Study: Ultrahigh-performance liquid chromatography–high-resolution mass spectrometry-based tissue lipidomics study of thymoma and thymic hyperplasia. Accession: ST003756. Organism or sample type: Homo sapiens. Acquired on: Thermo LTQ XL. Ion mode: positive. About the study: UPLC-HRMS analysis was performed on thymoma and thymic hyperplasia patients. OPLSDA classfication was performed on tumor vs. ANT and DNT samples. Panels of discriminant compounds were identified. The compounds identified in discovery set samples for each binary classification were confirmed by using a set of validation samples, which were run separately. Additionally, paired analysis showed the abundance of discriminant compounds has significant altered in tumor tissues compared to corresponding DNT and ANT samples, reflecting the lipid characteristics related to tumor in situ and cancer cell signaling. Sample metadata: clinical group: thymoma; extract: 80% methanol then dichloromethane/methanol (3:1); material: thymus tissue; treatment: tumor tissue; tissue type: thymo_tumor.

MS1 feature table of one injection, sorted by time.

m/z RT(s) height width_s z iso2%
774.543 466 4.1e4 18 1 -
810.712 466 4.1e4 15 - -
198.681 466 2.1e4 12 - -
810.519 467 7.4e4 9 1 -
810.670 467 6.6e4 12 1 -
810.684 467 5.5e4 12 1 -
785.669 467 3.6e4 17 - -
811.532 467 3.4e4 13 - -
810.446 467 2.7e4 12 - -
811.705 467 2.3e4 12 - -
965.897 467 1.6e4 37 - -
814.608 468 5.8e4 16 1 -
785.542 468 4.9e4 8 - -
810.482 468 3.6e4 9 - -
810.490 468 3.2e4 10 - -
810.729 468 3.2e4 12 1 -
199.361 468 2.1e4 14 - -
716.489 468 1.6e4 6 - -
810.362 468 1.5e4 12 2 -
810.259 468 1.4e4 11 - -
811.646 468 7.8e4 12 - -
810.676 468 7.1e4 12 1 -
812.632 468 2.5e4 16 - -
746.537 468 1.8e4 14 - -
198.688 469 2.6e4 6 - -
202.903 469 2.2e4 14 - -
618.176 469 1.6e4 33 - -
202.652 470 4.2e4 16 2 -
832.578 470 2.7e4 13 1 -
550.517 470 1.6e4 12 - -
810.935 470 1.6e4 8 2 -
778.537 470 1.4e4 7 - -
810.313 470 1.4e4 12 2 -
762.527 471 4.8e4 36 1 16
554.512 471 3.3e4 10 1 -
601.505 471 1.6e4 8 - -
810.350 471 1.5e4 14 - -
104.070 471 1.5e4 31 - -
716.555 472 7.1e4 14 1 -
810.695 472 4.4e4 15 1 -
810.499 472 3.6e4 15 1 -
756.587 472 1.8e4 12 1 -
811.578 473 9.1e4 5 1 -
601.480 473 2.0e4 12 - -
813.562 473 1.6e4 10 - -
799.590 473 1.4e4 12 - -
784.538 474 4.0e4 5 - -
601.496 474 3.0e4 8 - -
836.593 474 1.6e4 6 - -
822.596 475 1.3e5 12 1 11
614.175 475 2.9e4 11 1 -
810.334 475 1.4e4 14 - -
811.717 476 1.7e4 12 - -
811.486 476 1.6e4 14 - -
860.612 476 1.2e5 12 1 16
118.085 476 8.0e4 53 - -
742.562 476 5.0e4 6 1 28
768.479 476 1.5e4 9 - -
816.569 476 1.4e4 10 - -
768.629 477 3.8e4 4 - -
819.604 477 1.5e4 14 - -
886.628 478 6.7e4 14 1 18
562.528 479 2.3e4 30 - -
611.198 479 1.4e4 13 - -
784.554 480 2.8e4 8 1 -
198.689 480 2.1e4 10 - -
810.571 481 5.3e4 6 - -
612.193 481 1.5e4 15 - -
794.641 482 1.2e5 12 - -
794.577 482 1.1e5 11 - -
795.569 482 5.3e4 8 - -
798.610 482 2.5e4 7 - -
794.673 483 5.8e4 12 1 -
794.528 483 4.6e4 12 1 -
196.798 483 3.4e4 11 - -
768.519 483 3.2e4 13 1 -
795.676 483 2.4e4 13 - -
768.668 483 2.1e4 14 1 -
836.551 483 1.6e4 20 - -
768.695 483 1.5e4 9 - -
769.541 483 1.4e4 14 - -
198.691 483 1.4e4 9 - -
769.568 484 8.5e4 7 - -
839.621 484 6.9e4 15 - -
768.633 484 6.9e4 8 - -
795.666 484 2.2e4 12 - -
192.150 484 1.8e4 14 - -
795.652 485 5.9e4 6 1 -
702.586 485 3.9e4 13 - -
102.091 485 3.2e4 53 - -
198.654 485 3.1e4 14 - -
580.528 485 1.6e4 11 1 -
602.484 485 1.6e4 11 - -
837.666 485 1.6e4 6 - -
198.904 485 1.5e4 14 - -
795.532 485 2.3e4 12 - -
768.683 485 1.6e4 13 - -
794.705 486 3.2e4 10 1 -
113.106 486 2.6e4 26 - -
311.012 486 2.5e4 24 - -
